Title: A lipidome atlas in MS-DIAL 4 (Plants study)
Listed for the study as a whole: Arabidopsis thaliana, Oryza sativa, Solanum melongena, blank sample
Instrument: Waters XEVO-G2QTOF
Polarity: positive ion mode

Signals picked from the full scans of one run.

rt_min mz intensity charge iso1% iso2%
9.50 736.707 6.1e2 - - -
9.50 894.821 4.7e2 - - -
9.52 736.687 1.9e3 1 24 -
9.52 951.782 1.5e3 - - -
9.52 1046.937 1.3e3 - - -
9.52 910.799 1.1e3 - - -
9.52 1359.268 6.3e2 - - -
9.52 1004.899 5.9e2 - - -
9.52 759.788 4.7e2 - - -
9.52 449.346 4.7e2 - - -
9.52 1060.953 4.5e2 - - -
9.52 926.773 3.7e2 - - -
9.55 1000.875 1.1e3 - - -
9.55 870.805 7.0e2 - - -
9.55 1048.945 6.7e2 - - -
9.55 883.814 5.3e2 - - -
9.55 936.951 4.6e2 - - -
9.55 1002.900 3.7e2 - - -
9.59 830.780 9.8e2 - - -
9.59 970.883 9.4e2 - - -
9.59 1013.905 7.7e2 - - -
9.59 1030.911 7.6e2 - - -
9.59 872.588 7.5e2 - - -
9.59 1086.961 4.4e2 - - -
9.59 979.790 4.1e2 - - -
9.59 989.836 3.4e2 - - -
9.62 1026.904 1.3e3 1 59 -
9.62 1012.888 1.1e3 - - -
9.62 1072.930 8.3e2 1 79 -
9.62 1013.875 6.6e2 - - -
9.62 103.112 6.1e2 - - -
9.62 169.136 3.5e2 - - -
9.64 997.683 2.4e3 - - -
9.64 919.855 5.4e2 - - -
9.66 999.687 1.9e3 - - -
9.66 536.435 1.3e3 - - -
9.66 913.780 1.2e3 - - -
9.66 845.786 1.1e3 - - -
9.66 936.841 1.1e3 - - -
9.66 187.126 4.4e2 - - -
9.68 1025.902 1.0e3 - - -
9.68 251.183 8.5e2 - - -
9.68 139.124 3.8e2 - - -
9.68 205.085 3.4e2 - - -
9.68 1039.906 3.3e2 - - -
9.70 971.876 1.3e3 - - -
9.70 810.769 6.2e2 - - -
9.70 996.890 4.3e2 - - -
9.70 158.155 2.9e2 - - -
9.72 742.725 2.2e3 - - -
9.72 1023.895 1.6e3 - - -
9.72 1010.891 1.0e3 1 89 75
9.72 1052.917 4.2e2 - - -
9.72 713.491 3.0e2 - - -
9.73 987.830 1.7e3 1 52 -
9.73 279.161 9.7e2 - - -
9.75 702.713 1.1e3 1 56 20
9.75 338.339 4.2e2 - - -
9.75 195.122 4.1e2 - - -
9.75 1007.904 4.0e2 - - -
9.75 428.386 2.9e2 - - -
9.76 743.708 1.4e3 - - -
9.76 371.313 6.1e2 - - -
9.76 766.740 5.2e2 - - -
9.78 742.706 1.6e3 - - -
9.78 156.143 6.2e2 - - -
9.78 744.753 4.2e2 - - -
9.79 715.703 1.9e3 - - -
9.79 696.663 1.2e3 1 57 -
9.79 450.353 6.1e2 - - -
9.79 716.732 4.8e2 - - -
9.79 672.662 3.7e2 - - -
9.79 139.049 3.5e2 - - -
9.80 730.732 1.2e3 - - -
9.80 671.670 6.8e2 - - -
9.80 794.763 6.6e2 - - -
9.80 818.761 5.8e2 - - -
9.80 936.856 5.5e2 - - -
9.80 870.785 3.9e2 - - -
9.80 712.502 2.8e2 - - -
9.81 944.855 1.2e3 1 71 38
9.81 729.715 1.1e3 - - -
9.81 171.155 5.4e2 - - -
9.81 717.712 3.3e2 - - -
9.82 820.783 1.2e3 1 72 -
9.82 972.882 4.9e2 - - -
9.82 918.852 4.5e2 - - -
9.82 884.833 4.4e2 - - -
9.82 1050.917 4.1e2 - - -
9.83 934.850 1.3e3 - - -
9.83 635.633 2.9e2 - - -
9.84 858.807 2.4e3 - - -
9.84 1061.910 1.0e3 1 71 -
9.84 716.703 6.0e2 - - -
9.84 199.169 4.5e2 - - -
9.84 743.700 3.7e2 - - -
9.84 773.698 2.8e2 - - -
9.84 880.825 1.2e3 - - -
9.84 427.382 1.0e3 - - -
9.84 913.784 5.8e2 - - -
